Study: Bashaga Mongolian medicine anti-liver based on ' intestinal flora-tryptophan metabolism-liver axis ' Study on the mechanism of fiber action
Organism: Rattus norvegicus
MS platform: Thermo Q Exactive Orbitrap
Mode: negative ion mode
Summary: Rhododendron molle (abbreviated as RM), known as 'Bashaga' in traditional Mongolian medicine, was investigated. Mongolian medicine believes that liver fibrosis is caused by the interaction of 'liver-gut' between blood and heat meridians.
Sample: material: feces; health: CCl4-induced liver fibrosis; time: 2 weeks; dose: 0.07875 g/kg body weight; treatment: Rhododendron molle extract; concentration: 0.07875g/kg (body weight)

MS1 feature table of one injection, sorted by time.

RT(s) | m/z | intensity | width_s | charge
93 | 258.8190 | 5.9e4 | 13 | -
93 | 243.7548 | 5.6e4 | 8 | -
93 | 242.0514 | 5.6e4 | 13 | -
93 | 276.0296 | 5.4e4 | 8 | -
93 | 240.0545 | 5.2e4 | 15 | -
93 | 167.9963 | 5.1e4 | 11 | -
93 | 166.8322 | 4.9e4 | 13 | -
93 | 256.8215 | 4.6e4 | 11 | -
93 | 159.8777 | 4.6e4 | 43 | -
93 | 259.0130 | 4.5e4 | 11 | -
95 | 187.8602 | 4.1e5 | 30 | -
95 | 141.8670 | 4.0e5 | 17 | -
95 | 341.8945 | 3.9e5 | 11 | -
95 | 339.8976 | 3.8e5 | 13 | -
95 | 189.8573 | 2.7e5 | 15 | -
95 | 143.8641 | 2.4e5 | 17 | -
95 | 127.8691 | 2.4e5 | 15 | -
95 | 113.0232 | 2.3e5 | 17 | -
95 | 174.8281 | 2.2e5 | 13 | -
95 | 131.0338 | 1.8e5 | 15 | -
95 | 343.8915 | 1.4e5 | 8 | -
95 | 211.0005 | 1.4e5 | 8 | -
95 | 136.9087 | 1.3e5 | 15 | -
95 | 171.9456 | 1.3e5 | 13 | -
95 | 170.9960 | 1.3e5 | 9 | -
95 | 277.9730 | 1.1e5 | 13 | -
95 | 269.9413 | 1.1e5 | 11 | -
95 | 204.0871 | 1.0e5 | 23 | -
95 | 274.0133 | 1.0e5 | 11 | -
95 | 221.0774 | 1.0e5 | 6 | -
95 | 187.0186 | 1.0e5 | 9 | -
95 | 199.0274 | 9.8e4 | 11 | -
95 | 159.8591 | 9.6e4 | 15 | -
95 | 178.0713 | 9.3e4 | 11 | -
95 | 186.8552 | 9.3e4 | 13 | -
95 | 201.9200 | 9.3e4 | 17 | -
95 | 123.9008 | 9.2e4 | 17 | -
95 | 152.9948 | 9.0e4 | 11 | -
95 | 209.0661 | 8.2e4 | 30 | -
95 | 324.0937 | 8.0e4 | 11 | -
95 | 195.0073 | 7.6e4 | 11 | -
95 | 267.0296 | 7.5e4 | 11 | -
95 | 210.0072 | 7.1e4 | 8 | -
95 | 221.0235 | 6.3e4 | 15 | -
95 | 262.9607 | 6.3e4 | 11 | -
95 | 296.9248 | 6.1e4 | 8 | -
95 | 175.0715 | 5.6e4 | 8 | -
95 | 168.9803 | 5.2e4 | 13 | -
95 | 138.9058 | 4.6e4 | 13 | -
95 | 116.9230 | 4.5e4 | 52 | -
95 | 280.1042 | 4.2e4 | 19 | -
95 | 232.0936 | 3.9e4 | 11 | -
95 | 150.9697 | 3.6e4 | 13 | -
95 | 253.0134 | 3.3e4 | 17 | -
95 | 207.8316 | 3.2e4 | 15 | -
98 | 237.9334 | 4.1e5 | 11 | -
98 | 149.0445 | 3.6e5 | 15 | -
98 | 309.8872 | 3.6e5 | 9 | -
98 | 311.8842 | 3.3e5 | 9 | -
98 | 195.0504 | 1.9e5 | 15 | -
98 | 277.9044 | 1.9e5 | 11 | -
98 | 258.0563 | 1.9e5 | 13 | -
98 | 313.8812 | 1.5e5 | 9 | -
98 | 239.9306 | 1.4e5 | 11 | -
98 | 271.9151 | 1.1e5 | 11 | -
98 | 202.9407 | 8.7e4 | 15 | -
98 | 185.8748 | 6.8e4 | 11 | -
98 | 291.9525 | 6.0e4 | 13 | -
98 | 317.0652 | 5.4e4 | 15 | -
98 | 187.8725 | 5.4e4 | 11 | -
98 | 283.9391 | 5.0e4 | 11 | -
98 | 201.9564 | 3.8e4 | 9 | -
98 | 191.8544 | 3.7e4 | 34 | -
100 | 308.0987 | 3.8e5 | 11 | -
100 | 498.1149 | 3.5e5 | 8 | -
100 | 247.9623 | 2.8e5 | 13 | -
100 | 465.9737 | 1.2e5 | 8 | -
100 | 407.0963 | 1.1e5 | 8 | -
100 | 179.0012 | 9.7e4 | 11 | -
100 | 467.9707 | 9.5e4 | 8 | -
100 | 126.9039 | 8.5e4 | 9 | -
100 | 384.9183 | 8.2e4 | 15 | -
100 | 264.9527 | 6.7e4 | 15 | -
100 | 262.9990 | 6.6e4 | 11 | -
100 | 293.9681 | 6.3e4 | 9 | -
100 | 142.8748 | 6.1e4 | 9 | -
100 | 321.1304 | 6.0e4 | 19 | -
100 | 501.9505 | 5.8e4 | 8 | -
100 | 145.8612 | 5.5e4 | 13 | -
100 | 219.0617 | 4.7e4 | 9 | -
100 | 207.0076 | 4.7e4 | 11 | -
100 | 187.0716 | 3.2e4 | 11 | -
100 | 191.0134 | 2.9e4 | 9 | -
102 | 119.0337 | 5.1e5 | 17 | -
102 | 344.9475 | 4.3e5 | 11 | -
102 | 380.9242 | 3.6e5 | 15 | -
102 | 382.9213 | 3.5e5 | 15 | -
102 | 220.0822 | 3.2e5 | 13 | -
102 | 209.0120 | 2.9e5 | 11 | -
102 | 266.0882 | 2.8e5 | 15 | -
102 | 101.0231 | 2.7e5 | 17 | -
102 | 346.9443 | 2.5e5 | 13 | -
102 | 223.1084 | 2.0e5 | 13 | -
102 | 188.9968 | 2.0e5 | 8 | -
102 | 221.0662 | 1.8e5 | 13 | -
102 | 237.0184 | 1.5e5 | 15 | -
102 | 484.0158 | 1.3e5 | 11 | -
102 | 308.9709 | 1.2e5 | 15 | -
102 | 459.0450 | 1.2e5 | 11 | -
102 | 158.9776 | 1.1e5 | 73 | -
102 | 441.0339 | 1.1e5 | 11 | -
102 | 439.0762 | 1.1e5 | 8 | -
102 | 259.9862 | 1.0e5 | 9 | -
102 | 173.0559 | 1.0e5 | 15 | -
102 | 160.0605 | 8.7e4 | 23 | -
102 | 116.9306 | 8.6e4 | 21 | -
102 | 263.0773 | 8.5e4 | 9 | -
102 | 281.0878 | 7.8e4 | 15 | -
102 | 284.9473 | 7.8e4 | 6 | -
102 | 362.9899 | 7.4e4 | 9 | -
102 | 486.0316 | 7.2e4 | 11 | -
102 | 440.0258 | 7.1e4 | 11 | -
102 | 198.8526 | 5.9e4 | 62 | -
102 | 205.0283 | 4.7e4 | 15 | -
102 | 233.0774 | 4.6e4 | 9 | -
102 | 300.0395 | 4.0e4 | 15 | -
102 | 175.0240 | 3.9e4 | 19 | -
102 | 353.0662 | 3.6e4 | 15 | -
102 | 222.0073 | 3.6e4 | 9 | -
102 | 159.9750 | 3.1e4 | 11 | -
102 | 347.8878 | 3.1e4 | 9 | -
104 | 181.0168 | 3.6e5 | 9 | -
104 | 241.0022 | 1.8e5 | 13 | -
104 | 169.0167 | 1.1e5 | 17 | -
104 | 318.9994 | 8.4e4 | 11 | -
104 | 222.9913 | 6.7e4 | 13 | -
104 | 142.0499 | 5.0e4 | 11 | -
104 | 291.0770 | 5.0e4 | 11 | -
104 | 365.0051 | 4.8e4 | 11 | -
104 | 234.0615 | 4.1e4 | 19 | -
104 | 115.0388 | 3.4e4 | 13 | -
104 | 176.0344 | 3.0e4 | 88 | -
106 | 238.1294 | 3.4e5 | 9 | -
106 | 173.0923 | 3.0e5 | 11 | -
106 | 220.0394 | 2.3e5 | 9 | -
106 | 252.0183 | 2.2e5 | 11 | -
106 | 379.1359 | 2.1e5 | 9 | -
106 | 327.5606 | 1.9e5 | 11 | 2
106 | 335.0920 | 1.9e5 | 9 | -
106 | 549.1674 | 1.8e5 | 11 | 1
106 | 503.1621 | 1.7e5 | 11 | -
106 | 145.0972 | 1.6e5 | 9 | -
106 | 194.9963 | 1.6e5 | 9 | -
106 | 445.1313 | 1.6e5 | 9 | -
106 | 283.1035 | 1.5e5 | 9 | -
106 | 196.0721 | 1.5e5 | 9 | -
106 | 285.0221 | 1.4e5 | 9 | -
106 | 274.1046 | 1.2e5 | 11 | -
106 | 253.1193 | 1.2e5 | 11 | -
106 | 211.0276 | 1.1e5 | 15 | -
106 | 566.1573 | 9.8e4 | 11 | -
106 | 224.0230 | 9.8e4 | 17 | -
106 | 253.0929 | 9.6e4 | 11 | -
106 | 105.0181 | 9.5e4 | 19 | -
106 | 305.1354 | 9.5e4 | 13 | -
106 | 193.0170 | 9.3e4 | 6 | -
106 | 307.0720 | 9.3e4 | 11 | -
106 | 182.0564 | 8.8e4 | 13 | -
106 | 318.1307 | 8.6e4 | 13 | -
106 | 301.1042 | 7.8e4 | 9 | -
106 | 665.2146 | 7.6e4 | 9 | -
106 | 202.0714 | 7.4e4 | 15 | -
106 | 282.0289 | 7.4e4 | 13 | -
106 | 152.0109 | 7.1e4 | 11 | -
106 | 168.0770 | 6.9e4 | 9 | -
106 | 540.2409 | 6.8e4 | 9 | -
106 | 299.0985 | 6.7e4 | 9 | -
106 | 459.1362 | 6.6e4 | 9 | -
106 | 299.1361 | 6.5e4 | 11 | -
106 | 301.9843 | 6.4e4 | 9 | -
106 | 139.0502 | 6.1e4 | 9 | -
106 | 225.0988 | 6.0e4 | 6 | -
106 | 231.0983 | 6.0e4 | 9 | -
106 | 247.0935 | 5.9e4 | 9 | -
106 | 320.0082 | 5.9e4 | 9 | -
106 | 188.0921 | 5.8e4 | 11 | -
106 | 155.0452 | 5.8e4 | 6 | -
106 | 177.0396 | 5.6e4 | 13 | -
106 | 284.0446 | 5.6e4 | 11 | -
106 | 201.0876 | 5.4e4 | 11 | -
106 | 230.0779 | 5.3e4 | 11 | -
106 | 254.0339 | 5.3e4 | 15 | -
106 | 232.0395 | 5.3e4 | 9 | -
106 | 519.1552 | 5.3e4 | 11 | -
106 | 167.0011 | 5.3e4 | 13 | -
106 | 268.0497 | 5.0e4 | 21 | -
106 | 428.1403 | 4.9e4 | 11 | -
106 | 186.0513 | 4.9e4 | 9 | -
106 | 216.0985 | 4.6e4 | 13 | -
106 | 214.0829 | 4.5e4 | 9 | -
